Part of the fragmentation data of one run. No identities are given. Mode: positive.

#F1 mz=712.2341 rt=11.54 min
M/Z:
429.4680, 429.0910, 371.1080, 358.7900, 355.1371, 302.8010, 298.9530, 282.8090, 225.1990, 212.1170
I(rel):
225, 186, 446, 126, 999, 93, 204, 120, 145, 104

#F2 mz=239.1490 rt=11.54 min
M/Z:
206.9710, 165.1510, 151.0301, 141.1030, 132.9860, 121.0750, 111.0880, 89.0500, 58.9440
I(rel):
78, 266, 84, 57, 591, 160, 201, 999, 51

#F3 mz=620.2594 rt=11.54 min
M/Z:
603.5360, 513.2810, 371.0881, 355.0770, 354.7231, 284.9510, 276.9791, 224.9570, 223.0030, 91.0931
I(rel):
154, 89, 425, 999, 88, 95, 84, 130, 202, 75

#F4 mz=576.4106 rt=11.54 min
M/Z:
559.4241, 535.3750, 531.1530, 447.2751, 373.0970, 357.1210, 233.0060, 211.0790, 199.2070, 132.9640
I(rel):
999, 241, 170, 312, 123, 342, 93, 92, 90, 180

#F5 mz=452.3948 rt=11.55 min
M/Z:
435.3851, 316.7941, 270.8320, 239.1160, 226.9971, 217.1700, 176.8521, 150.9990, 133.0211, 89.0480
I(rel):
521, 175, 219, 999, 280, 155, 169, 175, 657, 626

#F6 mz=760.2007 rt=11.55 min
M/Z:
429.1121, 371.0450, 359.0041, 355.0651, 298.9800, 297.0840, 284.9930, 281.0391, 225.0571, 223.0820
I(rel):
243, 579, 69, 999, 265, 127, 202, 200, 86, 338

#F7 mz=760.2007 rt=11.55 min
M/Z:
575.5041, 445.1260, 429.1471, 371.1360, 355.0070, 341.0190, 284.9460, 281.0291, 266.9450, 250.9180
I(rel):
69, 92, 301, 999, 941, 160, 47, 78, 337, 139

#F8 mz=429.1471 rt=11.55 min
M/Z:
358.9901, 340.9930, 326.0681, 325.0310, 224.9751, 207.1110, 148.9881, 147.0090, 91.0480, 73.0331
I(rel):
197, 885, 96, 399, 101, 124, 485, 210, 103, 999

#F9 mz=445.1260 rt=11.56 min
M/Z:
359.1770, 358.8400, 341.0031, 324.9111, 267.0460, 224.9240, 207.0860, 149.0830, 147.0670, 72.9540
I(rel):
140, 216, 506, 394, 65, 103, 49, 390, 229, 999

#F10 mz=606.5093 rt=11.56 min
M/Z:
589.4750, 571.5490, 335.2701, 311.8401, 311.1591, 261.2170, 243.1211, 237.2871, 121.1580, 80.9580
I(rel):
176, 999, 925, 76, 984, 305, 104, 92, 76, 72

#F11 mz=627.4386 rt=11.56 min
M/Z:
611.5270, 558.5720, 433.7860, 404.3661, 355.9991, 354.6710, 298.0130, 282.2650, 276.6971, 222.9310
I(rel):
436, 494, 277, 345, 893, 999, 521, 354, 332, 413

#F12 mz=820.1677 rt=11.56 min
M/Z:
563.3990, 563.0270, 504.9740, 489.0770, 474.9450, 418.9080, 355.0201, 298.9141, 223.0121, 149.1721
I(rel):
305, 404, 417, 952, 373, 999, 551, 282, 748, 285

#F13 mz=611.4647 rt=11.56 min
M/Z:
594.4210, 594.0171, 542.9570, 474.9631, 357.1910, 355.9431, 354.9531, 333.1070, 301.3300, 301.0070
I(rel):
269, 228, 133, 117, 999, 323, 180, 263, 256, 136

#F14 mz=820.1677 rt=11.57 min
M/Z:
803.5820, 785.2670, 713.0320, 699.3290, 579.0190, 563.0610, 505.1580, 489.1190, 401.0211, 355.0301
I(rel):
247, 248, 200, 210, 205, 449, 578, 999, 956, 504

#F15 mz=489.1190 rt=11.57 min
M/Z:
433.6920, 418.7600, 402.0190, 401.0570, 385.8360, 384.8690, 149.0070, 147.8760, 147.0900, 73.0070
I(rel):
32, 42, 253, 999, 37, 46, 183, 31, 138, 340

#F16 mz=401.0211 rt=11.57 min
M/Z:
385.7950, 384.9380
I(rel):
253, 999

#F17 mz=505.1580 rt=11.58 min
M/Z:
402.8540, 401.9010, 400.9571, 385.1720, 384.8650, 299.3100, 280.9221, 148.9930, 147.0680, 73.0290
I(rel):
68, 323, 999, 85, 65, 118, 453, 289, 154, 561

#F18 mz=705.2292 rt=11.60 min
M/Z:
374.0010, 373.0850, 360.0740, 359.0820, 358.0160, 357.0180, 356.1480, 302.0650, 300.9000, 222.9571
I(rel):
428, 571, 971, 397, 999, 828, 597, 334, 346, 276

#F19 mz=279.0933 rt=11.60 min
M/Z:
251.1620, 250.7200, 223.0530, 219.1541, 201.1090, 195.0160, 167.1590, 148.9900, 147.1210, 57.0461
I(rel):
480, 86, 999, 728, 175, 671, 135, 852, 96, 175

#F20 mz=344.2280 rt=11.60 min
M/Z:
327.2290, 326.8690, 308.0930, 285.9880, 240.2530, 221.2391, 177.0491, 132.9940, 94.9051, 86.0500
I(rel):
999, 68, 60, 62, 73, 47, 90, 257, 50, 54

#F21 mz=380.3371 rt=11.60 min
M/Z:
363.1340, 345.2850, 319.9970, 195.1111, 158.9740, 133.0970, 88.9721
I(rel):
102, 38, 51, 999, 130, 143, 352

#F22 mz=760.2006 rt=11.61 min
M/Z:
429.0760, 371.1130, 358.9641, 355.0660, 299.0800, 297.0720, 285.0050, 280.9920, 225.0220, 223.0891
I(rel):
213, 583, 72, 999, 241, 83, 168, 202, 74, 283

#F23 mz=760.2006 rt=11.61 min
M/Z:
575.6230, 445.1470, 429.0770, 371.1080, 370.6790, 355.0960, 340.9930, 281.0300, 266.9510, 250.9431
I(rel):
94, 125, 375, 971, 45, 999, 186, 95, 336, 149

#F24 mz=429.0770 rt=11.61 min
M/Z:
359.4120, 358.9970, 341.0280, 325.0370, 225.1330, 207.1490, 149.0761, 147.0610, 73.8910, 73.0810
I(rel):
54, 164, 514, 284, 110, 29, 414, 313, 39, 999

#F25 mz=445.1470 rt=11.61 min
M/Z:
341.8720, 341.0820, 325.0270, 281.0820, 225.1551, 207.1651, 148.9800, 147.1311, 91.0280, 72.9430
I(rel):
75, 867, 596, 42, 53, 50, 553, 334, 54, 999

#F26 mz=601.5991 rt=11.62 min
M/Z:
135.1480, 123.1350, 121.1040, 111.0680, 109.1420, 107.0560, 92.9940, 83.0130, 81.0571, 79.0790
I(rel):
383, 251, 222, 155, 598, 256, 300, 427, 999, 220

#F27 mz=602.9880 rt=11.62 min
M/Z:
135.1320, 123.1010, 121.1540, 107.1220, 96.9991, 96.0491, 95.0940, 93.0090, 83.0550, 81.0760
I(rel):
156, 107, 324, 351, 184, 166, 962, 189, 122, 999

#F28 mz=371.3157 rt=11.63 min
M/Z:
355.0891, 284.8361, 259.0271, 169.0660, 147.0181, 129.1040, 111.0451, 101.0721, 73.1070, 71.0700
I(rel):
186, 40, 28, 33, 420, 999, 419, 153, 30, 144

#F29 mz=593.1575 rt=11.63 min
M/Z:
489.1390, 418.9490, 415.1110, 401.6691, 400.9590, 354.9500, 299.0520, 284.9391, 221.0660, 148.9650
I(rel):
334, 787, 684, 198, 999, 365, 196, 205, 501, 339

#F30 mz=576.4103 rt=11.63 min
M/Z:
559.5110, 559.0081, 515.4370, 471.2640, 356.9180, 304.6940, 277.2701, 233.0520, 133.1350, 89.0241
I(rel):
999, 145, 195, 143, 145, 268, 669, 132, 331, 291

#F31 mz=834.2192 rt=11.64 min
M/Z:
711.1340, 637.1210, 623.0840, 549.0430, 534.9720, 460.8310, 225.0091, 223.0551, 221.1170, 148.9431
I(rel):
539, 421, 754, 366, 999, 468, 498, 617, 637, 530

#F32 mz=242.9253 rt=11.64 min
M/Z:
226.1791, 224.9851, 218.0030, 202.0471, 200.9090, 178.9950, 177.8390, 159.8080, 136.9141, 106.9400
I(rel):
549, 451, 553, 663, 994, 593, 850, 844, 386, 999

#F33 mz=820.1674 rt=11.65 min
M/Z:
733.5450, 563.2200, 489.3170, 488.9460, 418.9160, 415.0410, 401.3730, 401.0240, 355.2251, 341.0131
I(rel):
239, 410, 407, 999, 204, 439, 200, 420, 255, 217

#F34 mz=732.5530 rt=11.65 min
M/Z:
697.4090, 611.2830, 563.8181, 563.4570, 476.9241, 403.4680, 239.1631, 184.0190, 169.9881, 132.9010
I(rel):
64, 98, 356, 999, 106, 63, 76, 289, 95, 76

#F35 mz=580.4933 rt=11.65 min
M/Z:
563.6280, 563.3250, 520.2500, 517.5760, 371.1720, 293.1140, 275.2251, 265.1790, 247.2751, 229.1711
I(rel):
148, 187, 134, 672, 205, 488, 999, 136, 149, 196

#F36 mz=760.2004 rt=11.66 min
M/Z:
575.6330, 429.0370, 371.0350, 355.0591, 341.0340, 298.9790, 284.9870, 281.0651, 223.1411, 184.0860
I(rel):
200, 234, 694, 999, 115, 279, 169, 198, 280, 356

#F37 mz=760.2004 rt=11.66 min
M/Z:
743.4960, 575.5421, 445.1820, 429.1220, 371.0830, 355.0800, 340.9930, 281.0331, 267.0350, 250.8730
I(rel):
107, 330, 129, 336, 888, 999, 206, 100, 326, 126

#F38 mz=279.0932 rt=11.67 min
M/Z:
261.0120, 251.0671, 233.0241, 223.0500, 219.1051, 201.1591, 195.0100, 167.0690, 148.9570, 80.9760
I(rel):
72, 662, 124, 999, 657, 62, 382, 192, 535, 62

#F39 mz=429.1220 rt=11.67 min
M/Z:
358.9921, 340.9870, 325.0391, 324.6970, 266.1300, 225.1350, 206.9471, 148.9830, 147.0190, 73.0141
I(rel):
141, 551, 290, 129, 67, 91, 70, 620, 414, 999

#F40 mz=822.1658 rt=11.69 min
M/Z:
763.4171, 699.3911, 564.8500, 491.0400, 421.0190, 418.9320, 357.0070, 299.0870, 226.8850, 149.0400
I(rel):
966, 571, 999, 729, 408, 396, 340, 377, 365, 517

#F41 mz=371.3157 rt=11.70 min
M/Z:
354.9830, 308.2560, 268.1650, 247.9060, 147.1090, 129.0650, 110.9940, 100.9601, 90.9910, 72.8920
I(rel):
62, 37, 50, 48, 722, 999, 698, 129, 57, 97

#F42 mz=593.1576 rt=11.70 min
M/Z:
489.2130, 419.1740, 418.8420, 415.0640, 401.1210, 355.0510, 299.1840, 221.0430, 148.9840, 91.0360
I(rel):
547, 487, 759, 999, 633, 979, 703, 879, 969, 653

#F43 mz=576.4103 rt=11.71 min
M/Z:
576.4171, 560.2720, 559.4601, 448.7620, 371.6620, 345.1011, 321.1541, 305.0140, 277.2710, 275.2951
I(rel):
696, 116, 999, 95, 146, 161, 167, 166, 269, 119

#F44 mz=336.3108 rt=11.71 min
M/Z:
319.2401, 300.1031, 283.2380, 262.2500, 241.1150, 167.9250, 158.9110, 151.0080, 133.0560, 89.1030
I(rel):
121, 95, 73, 88, 59, 123, 66, 999, 110, 290

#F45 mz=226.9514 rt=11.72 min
M/Z:
209.0920, 186.0640, 180.7940, 158.9330, 157.0490, 143.8990, 126.0731, 120.8920, 91.0041, 84.9810
I(rel):
49, 23, 15, 125, 13, 29, 72, 11, 999, 101

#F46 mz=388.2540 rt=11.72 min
M/Z:
371.4041, 371.0860, 259.2310, 221.1650, 147.0720, 133.0381, 129.0281, 100.9941, 89.0130, 71.0940
I(rel):
420, 893, 655, 196, 272, 581, 999, 374, 839, 205

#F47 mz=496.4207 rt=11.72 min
M/Z:
496.4220, 479.3051, 375.1310, 292.7591, 283.1811, 271.2801, 177.1060, 133.1180, 130.9510, 89.0660
I(rel):
107, 287, 379, 185, 999, 677, 109, 407, 150, 311

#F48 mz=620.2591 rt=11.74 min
M/Z:
445.1820, 429.1930, 371.0520, 358.8860, 355.3680, 354.9820, 340.9990, 288.9691, 285.1211, 222.9721
I(rel):
553, 837, 999, 242, 399, 774, 253, 228, 387, 532

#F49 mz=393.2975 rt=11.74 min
M/Z:
377.1151, 363.0660, 332.1011, 284.0361, 195.0960, 151.1330, 133.9551, 123.1050, 96.9850, 89.0010
I(rel):
363, 56, 75, 109, 999, 158, 74, 85, 52, 182

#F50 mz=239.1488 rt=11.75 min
M/Z:
221.1500, 203.1611, 194.8600, 193.1180, 133.0220, 107.0291, 89.0680, 85.0160, 83.0110, 80.9850
I(rel):
603, 178, 81, 132, 900, 91, 999, 72, 64, 104

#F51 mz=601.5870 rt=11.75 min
M/Z:
165.0481, 133.1140, 123.0480, 121.0790, 119.1020, 97.1110, 93.0741, 83.0950, 81.0731, 79.0830
I(rel):
151, 184, 297, 716, 157, 582, 812, 348, 999, 341

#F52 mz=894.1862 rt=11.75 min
M/Z:
872.2040, 827.4611, 788.1160, 772.1060, 771.1270, 698.0330, 564.0970, 505.1081, 474.8550, 401.8651
I(rel):
121, 177, 904, 999, 160, 123, 262, 123, 126, 99

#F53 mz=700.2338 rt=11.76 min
M/Z:
445.0200, 429.1281, 415.0420, 371.0800, 358.8830, 354.9890, 284.9040, 281.0500, 225.0281, 223.0000
I(rel):
184, 296, 143, 647, 137, 999, 156, 206, 130, 203

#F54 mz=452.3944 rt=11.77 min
M/Z:
435.4910, 435.1610, 317.1130, 239.2030, 227.1361, 195.1220, 177.1710, 150.9580, 133.1301, 89.0710
I(rel):
189, 88, 101, 999, 122, 83, 99, 114, 319, 332

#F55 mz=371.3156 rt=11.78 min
M/Z:
355.0260, 317.9450, 285.1770, 284.8530, 241.0010, 146.8811, 129.0851, 110.9710, 101.0870, 71.0340
I(rel):
205, 81, 55, 283, 42, 485, 999, 508, 249, 199

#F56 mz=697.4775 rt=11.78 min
M/Z:
637.1320, 600.7630, 599.6031, 599.1201, 578.0130, 577.5051, 441.3240, 433.3360, 425.4390, 120.8680
I(rel):
87, 83, 999, 142, 116, 626, 107, 101, 57, 61

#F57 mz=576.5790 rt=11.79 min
M/Z:
294.2310, 276.2900, 259.3040, 147.0480, 133.1190, 119.0971, 109.0880, 104.9730, 95.1250, 81.0490
I(rel):
78, 999, 217, 101, 120, 80, 95, 98, 84, 75

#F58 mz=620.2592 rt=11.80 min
M/Z:
603.4650, 445.2761, 371.0340, 355.0561, 307.3080, 285.0020, 281.0981, 277.1240, 222.9830, 88.8880
I(rel):
120, 155, 773, 999, 145, 117, 189, 181, 324, 126

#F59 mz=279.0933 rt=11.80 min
M/Z:
250.9720, 233.2070, 223.0211, 219.0840, 201.0260, 195.0130, 178.9790, 172.9550, 167.1900, 149.0350
I(rel):
999, 145, 774, 592, 143, 486, 156, 123, 509, 321

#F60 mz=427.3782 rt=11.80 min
M/Z:
409.1520, 315.0980, 287.1750, 266.7610, 203.1440, 147.0170, 129.0140, 111.0430, 85.0240, 71.0140
I(rel):
341, 246, 365, 358, 999, 956, 750, 503, 502, 295

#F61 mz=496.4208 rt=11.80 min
M/Z:
479.4700, 479.0300, 312.0800, 283.2610, 263.0750, 239.2120, 177.0640, 133.0500, 113.0971, 89.0450
I(rel):
86, 160, 93, 999, 92, 112, 114, 479, 94, 406

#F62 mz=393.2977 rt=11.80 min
M/Z:
377.8930, 376.1130, 305.2740, 291.9180, 258.7200, 195.1180, 177.0751, 133.0150, 122.9590, 84.9880
I(rel):
47, 136, 45, 73, 52, 999, 288, 298, 43, 62

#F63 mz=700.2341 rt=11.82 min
M/Z:
445.2150, 429.2590, 415.0301, 371.1210, 355.1120, 354.7701, 298.9900, 297.1340, 281.1891, 149.0040
I(rel):
184, 303, 218, 400, 999, 155, 343, 158, 212, 188

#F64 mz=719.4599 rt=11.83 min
M/Z:
719.4561, 605.0291, 604.6351, 515.9120, 463.2431, 266.0070, 242.9210, 226.8020, 129.9400, 96.9380
I(rel):
889, 62, 999, 73, 140, 41, 69, 38, 54, 64

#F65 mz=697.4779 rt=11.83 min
M/Z:
617.6351, 599.8091, 599.4641, 577.5450, 408.3721, 308.0310, 289.9060, 153.0120, 120.9640, 111.0630
I(rel):
84, 213, 999, 777, 87, 67, 99, 78, 76, 60

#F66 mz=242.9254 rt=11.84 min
M/Z:
226.0740, 214.9390, 201.0570, 183.0021, 177.9430, 159.9531, 155.9090, 142.0030, 141.1350, 106.9440
I(rel):
333, 237, 612, 264, 479, 318, 426, 225, 212, 999

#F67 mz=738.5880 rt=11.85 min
M/Z:
626.5650, 597.4280, 576.5980, 560.5521, 558.6270, 396.2460, 300.2180, 294.1790, 276.3010, 259.2060
I(rel):
41, 114, 77, 95, 558, 151, 115, 71, 999, 143

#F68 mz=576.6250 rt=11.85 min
M/Z:
277.2040, 276.2840, 259.1121, 147.1680, 133.1270, 105.0580, 97.0480, 96.0690, 83.0971, 81.0680
I(rel):
157, 999, 220, 118, 127, 74, 85, 73, 105, 81

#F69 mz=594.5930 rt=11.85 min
M/Z:
576.5060, 294.3180, 276.2881, 259.1920, 219.1950, 147.1180, 132.9480, 111.1460, 105.0730, 93.0920
I(rel):
67, 119, 999, 114, 71, 60, 83, 66, 90, 143

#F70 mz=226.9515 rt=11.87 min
M/Z:
209.0300, 181.0071, 164.0060, 158.9460, 143.9940, 125.9690, 121.1531, 111.0410, 90.9680, 84.9430
I(rel):
26, 29, 32, 255, 41, 67, 58, 38, 999, 160

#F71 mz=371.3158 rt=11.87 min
M/Z:
355.1560, 330.0271, 282.2180, 161.8411, 146.9921, 143.0640, 128.9790, 111.0870, 101.0560, 71.0610
I(rel):
73, 46, 48, 27, 568, 33, 999, 403, 199, 96

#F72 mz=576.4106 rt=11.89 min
M/Z:
559.9310, 559.4120, 558.5181, 447.2140, 277.2130, 276.3150, 177.1471, 164.9340, 133.0990, 88.9510
I(rel):
253, 999, 159, 207, 415, 189, 272, 161, 410, 171

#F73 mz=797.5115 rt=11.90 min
M/Z:
778.7460, 739.6080, 645.3630, 577.4740, 552.8430, 551.7420, 506.3621, 493.2111, 477.2010, 441.0990
I(rel):
636, 560, 297, 292, 413, 518, 353, 999, 518, 460

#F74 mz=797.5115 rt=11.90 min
M/Z:
782.5310, 780.7781, 780.3301, 779.4850, 765.4560, 697.4230, 645.4370, 575.2031, 509.3480, 493.1620
I(rel):
175, 163, 128, 999, 396, 245, 396, 171, 151, 418

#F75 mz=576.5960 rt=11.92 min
M/Z:
294.2841, 277.3181, 276.2870, 259.2550, 147.1270, 133.1100, 109.1291, 105.1210, 95.0950, 81.0420
I(rel):
199, 103, 999, 200, 100, 123, 86, 163, 79, 88

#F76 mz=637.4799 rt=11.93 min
M/Z:
637.4890, 620.4240, 593.6060, 501.0150, 359.2810, 357.2070, 337.2970, 335.3200, 303.1350, 301.2110
I(rel):
756, 336, 225, 238, 724, 999, 325, 396, 159, 648

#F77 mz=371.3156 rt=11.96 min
M/Z:
284.9531, 273.1701, 259.0901, 228.0830, 211.1650, 147.0770, 129.0390, 110.9411, 101.1001, 71.0270
I(rel):
55, 62, 52, 50, 35, 480, 999, 801, 258, 168

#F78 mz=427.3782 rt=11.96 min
M/Z:
390.7730, 385.4120, 382.2310, 381.3021, 269.8780, 269.2071, 203.1521, 185.1700, 128.9770, 70.9250
I(rel):
281, 203, 173, 232, 221, 629, 999, 218, 250, 194

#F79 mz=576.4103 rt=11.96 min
M/Z:
559.4930, 558.5261, 447.3040, 441.2921, 177.1310, 165.2160, 163.0331, 132.8940, 123.0220, 89.0731
I(rel):
999, 260, 109, 154, 104, 123, 121, 118, 104, 242

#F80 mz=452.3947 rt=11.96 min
M/Z:
435.4130, 434.1990, 375.1530, 338.8140, 267.9571, 239.7941, 239.1301, 133.0870, 89.0850, 71.0570
I(rel):
205, 47, 54, 53, 56, 121, 999, 95, 331, 83

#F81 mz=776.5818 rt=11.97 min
M/Z:
591.4711, 373.7750, 373.0351, 372.0760, 370.9760, 357.1960, 355.9770, 197.1130, 148.9910, 95.0160
I(rel):
842, 198, 380, 214, 211, 355, 241, 999, 303, 206

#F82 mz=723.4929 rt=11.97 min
M/Z:
625.8850, 625.5391, 604.3410, 603.5660, 603.2330, 459.3810, 441.0390, 395.6890, 179.0961, 120.8461
I(rel):
200, 999, 65, 356, 115, 61, 65, 82, 65, 128

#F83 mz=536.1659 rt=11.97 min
M/Z:
536.1652, 519.1387, 503.1076, 415.0370, 359.0287, 299.0619, 297.0826, 281.0514, 239.0951, 167.0554
I(rel):
323, 372, 694, 210, 75, 999, 42, 217, 51, 50

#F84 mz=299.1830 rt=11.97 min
M/Z:
297.2930, 296.9041, 282.9920, 281.1581, 257.0871, 252.9781, 243.1641, 180.0530, 128.9070, 99.0781
I(rel):
69, 999, 290, 277, 70, 163, 105, 56, 55, 69

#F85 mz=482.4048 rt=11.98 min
M/Z:
465.6530, 465.2860, 441.3580, 284.0251, 283.2540, 207.0150, 195.1851, 177.0800, 133.0490, 89.0040
I(rel):
122, 82, 127, 45, 999, 27, 82, 50, 302, 367

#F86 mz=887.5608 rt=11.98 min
M/Z:
870.7200, 627.5671, 606.7480, 605.5901, 587.4540, 548.0870, 399.1400, 282.9940, 265.2230, 221.0980
I(rel):
26, 57, 35, 276, 43, 59, 30, 999, 59, 28

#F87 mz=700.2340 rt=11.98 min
M/Z:
445.1220, 428.9930, 371.0980, 359.0380, 354.9560, 298.9620, 281.0440, 178.9950, 133.0660, 105.0720
I(rel):
125, 285, 379, 200, 999, 245, 158, 119, 141, 122

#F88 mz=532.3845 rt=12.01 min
M/Z:
515.4091, 403.2080, 321.1940, 320.8540, 283.2751, 277.1890, 191.1860, 164.9870, 133.1350, 89.0560
I(rel):
999, 471, 122, 77, 99, 122, 91, 111, 252, 142

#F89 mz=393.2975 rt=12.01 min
M/Z:
377.1370, 301.2180, 234.2130, 195.1160, 149.1310, 133.1120, 131.0050, 107.0480, 103.1130, 89.0250
I(rel):
63, 51, 44, 999, 53, 290, 43, 36, 50, 115

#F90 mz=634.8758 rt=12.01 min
M/Z:
430.8920, 363.2000, 362.8620, 335.2710, 316.2460, 299.2060, 255.2520, 226.8990, 190.8480, 158.9510
I(rel):
131, 68, 242, 195, 76, 87, 74, 999, 71, 161

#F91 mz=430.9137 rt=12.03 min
M/Z:
413.3011, 363.2700, 314.2580, 294.9101, 226.9440, 178.9350, 158.9491, 155.0750, 147.0750, 91.0180
I(rel):
46, 20, 18, 68, 999, 30, 463, 17, 19, 302

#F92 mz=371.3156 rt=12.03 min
M/Z:
355.0180, 335.3900, 259.0810, 147.0401, 129.1060, 111.0531, 101.0360, 82.9480, 73.0560, 71.0440
I(rel):
73, 42, 55, 732, 999, 757, 369, 38, 69, 170

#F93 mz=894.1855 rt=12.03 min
M/Z:
774.7330, 682.9830, 608.9360, 563.1120, 474.9850, 414.9520, 371.0840, 355.0070, 284.9840, 223.1971
I(rel):
153, 131, 180, 117, 253, 188, 430, 999, 260, 117

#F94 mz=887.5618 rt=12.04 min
M/Z:
701.1690, 645.4120, 628.5450, 627.6371, 623.3330, 610.2841, 605.4980, 282.9741, 216.7680, 95.0480
I(rel):
50, 71, 61, 156, 91, 68, 422, 999, 59, 80

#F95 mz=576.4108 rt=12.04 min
M/Z:
559.6060, 559.2401, 447.0710, 325.7061, 304.9040, 233.1680, 173.0740, 165.0611, 133.0920, 89.0101
I(rel):
999, 826, 215, 326, 257, 351, 213, 390, 869, 413

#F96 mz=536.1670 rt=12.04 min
M/Z:
415.0368, 359.0286, 344.9766, 299.0618, 281.0513, 239.0950, 223.0637, 167.0555, 149.0449, 91.0573
I(rel):
220, 145, 214, 999, 227, 82, 65, 269, 204, 69

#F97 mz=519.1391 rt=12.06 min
M/Z:
503.1100, 416.0910, 415.1660, 361.2760, 358.7330, 340.7240, 298.9660, 280.9580, 149.0090, 99.0580
I(rel):
116, 78, 163, 73, 82, 116, 999, 353, 132, 99

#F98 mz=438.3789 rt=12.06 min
M/Z:
421.6770, 421.2810, 393.4261, 336.1581, 239.0720, 198.0120, 195.2101, 158.9100, 151.0110, 89.0730
I(rel):
60, 187, 57, 52, 999, 58, 114, 53, 90, 310

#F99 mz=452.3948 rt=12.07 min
M/Z:
435.3900, 409.1671, 317.0201, 284.1440, 248.8460, 239.1651, 163.1890, 133.1040, 89.0390, 87.0600
I(rel):
266, 94, 86, 74, 92, 999, 61, 413, 254, 67

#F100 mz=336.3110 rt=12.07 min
M/Z:
336.3111, 261.7510, 256.8700, 236.1180, 222.1510, 151.0630, 133.1630, 89.0160
I(rel):
469, 91, 34, 78, 58, 999, 183, 413

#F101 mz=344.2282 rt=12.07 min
M/Z:
327.1451, 284.0420, 235.2570, 233.8840, 231.8520, 227.0590, 177.0680, 165.0060, 132.9791, 89.1180
I(rel):
999, 99, 82, 84, 51, 72, 169, 73, 724, 325

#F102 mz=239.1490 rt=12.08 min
M/Z:
221.1090, 203.0891, 195.1060, 180.0620, 177.1240, 156.9060, 133.0210, 131.0110, 119.0740, 89.0430
I(rel):
89, 194, 142, 171, 94, 88, 499, 96, 180, 999

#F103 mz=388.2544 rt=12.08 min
M/Z:
371.3820, 359.9130, 328.0740, 327.2460, 147.0150, 133.1651, 129.0450, 111.0531, 101.0180, 89.0960
I(rel):
369, 102, 163, 169, 650, 495, 999, 261, 116, 655

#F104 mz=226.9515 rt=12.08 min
M/Z:
168.1950, 162.9100, 158.9030, 145.0130, 125.9590, 121.0560, 108.9440, 100.0320, 91.0041, 84.9700
I(rel):
13, 18, 192, 24, 46, 39, 28, 15, 999, 76

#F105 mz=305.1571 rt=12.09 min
M/Z:
287.8321, 237.1080, 183.8750, 170.8840, 162.8520, 133.1630, 120.0261, 114.0090, 107.0120, 99.0241
I(rel):
646, 402, 399, 353, 811, 724, 543, 999, 460, 622

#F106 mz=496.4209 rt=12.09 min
M/Z:
479.3530, 375.2100, 283.2570, 282.8510, 271.1520, 229.1280, 177.0230, 133.0670, 105.0450, 89.0301
I(rel):
398, 125, 999, 96, 257, 49, 121, 183, 85, 394

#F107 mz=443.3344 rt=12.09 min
M/Z:
427.3730, 315.1510, 233.2130, 165.2020, 147.0370, 133.0411, 128.9511, 121.0580, 111.0120, 89.1131
I(rel):
627, 999, 149, 209, 108, 252, 96, 91, 141, 158

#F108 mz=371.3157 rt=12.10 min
M/Z:
287.0830, 268.0530, 259.0080, 147.0040, 133.1391, 129.0591, 111.0860, 106.9571, 101.0560, 90.9880
I(rel):
54, 75, 70, 639, 76, 999, 764, 89, 519, 96

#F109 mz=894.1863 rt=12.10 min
M/Z:
595.0051, 563.8620, 475.0040, 415.1360, 371.2840, 370.9140, 355.4321, 355.0220, 299.0970, 285.0540
I(rel):
403, 222, 437, 191, 246, 600, 215, 999, 377, 166

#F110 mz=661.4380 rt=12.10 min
M/Z:
605.4160, 604.7070, 550.1680, 549.7241, 549.3340, 525.8140, 493.2250, 492.8770, 437.2630, 117.0720
I(rel):
999, 51, 84, 237, 414, 59, 289, 67, 81, 42

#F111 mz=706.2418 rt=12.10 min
M/Z:
662.4930, 661.5181, 562.9460, 549.3071, 474.9841, 355.1831, 299.0500, 282.9160, 281.1580, 225.0950
I(rel):
83, 999, 80, 156, 161, 257, 65, 77, 74, 68

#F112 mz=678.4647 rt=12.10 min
M/Z:
663.0260, 662.2460, 661.4890, 660.9431, 605.9170, 605.3701, 549.2770, 493.5100
I(rel):
21, 43, 999, 15, 12, 281, 114, 13

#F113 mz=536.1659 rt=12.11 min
M/Z:
536.1647, 519.1382, 503.1071, 415.0364, 359.0281, 299.0614, 297.0820, 281.0509, 239.0945, 167.0550
I(rel):
306, 353, 660, 211, 73, 999, 40, 140, 62, 48

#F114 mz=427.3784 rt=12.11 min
M/Z:
357.3100, 315.0220, 203.1360, 184.9780, 139.0270, 129.0230, 111.0020, 101.0280, 85.0620, 71.0440
I(rel):
99, 125, 999, 271, 152, 225, 447, 212, 269, 195

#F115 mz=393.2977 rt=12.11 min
M/Z:
377.2680, 366.4231, 352.1400, 323.2610, 209.0160, 195.0060, 132.9990, 88.9581, 85.0931, 71.0861
I(rel):
207, 60, 105, 31, 40, 999, 306, 274, 66, 101

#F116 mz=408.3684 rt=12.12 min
M/Z:
391.3621, 363.2320, 362.6800, 266.0760, 223.0061, 195.0800, 183.0500, 133.1390, 89.0800, 71.0820
I(rel):
477, 107, 68, 67, 141, 999, 223, 366, 657, 107

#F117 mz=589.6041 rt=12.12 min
M/Z:
137.0581, 123.1050, 121.0040, 97.1210, 95.0721, 93.0230, 85.1100, 83.0540, 81.0330, 79.0090
I(rel):
124, 138, 306, 280, 999, 153, 334, 458, 797, 112

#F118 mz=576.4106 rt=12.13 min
M/Z:
576.4150, 560.1171, 559.5190, 559.0601, 277.1550, 275.1220, 147.0911, 133.0120, 104.9700, 88.9030
I(rel):
999, 171, 620, 209, 458, 128, 116, 183, 130, 173

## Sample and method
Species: Komagataella phaffii
Instrument: Orbitrap ID-X
Preparation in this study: Reverse phase Acquity HSS T3 column (2.1x150 mm, 1.8 um), ACN/water and IPA/ACN with ammonium formate and formic acid, 23 min gradient; Orbitrap ID-X, positive mode, MSn with ion trap MS3.
Method: reverse phase, positive mode, MSn (MS3) on Orbitrap ID-X
Material: yeast cells
Title: Komagataella phaffii lipids RP IDX
Tags: yeast, RP, lipids
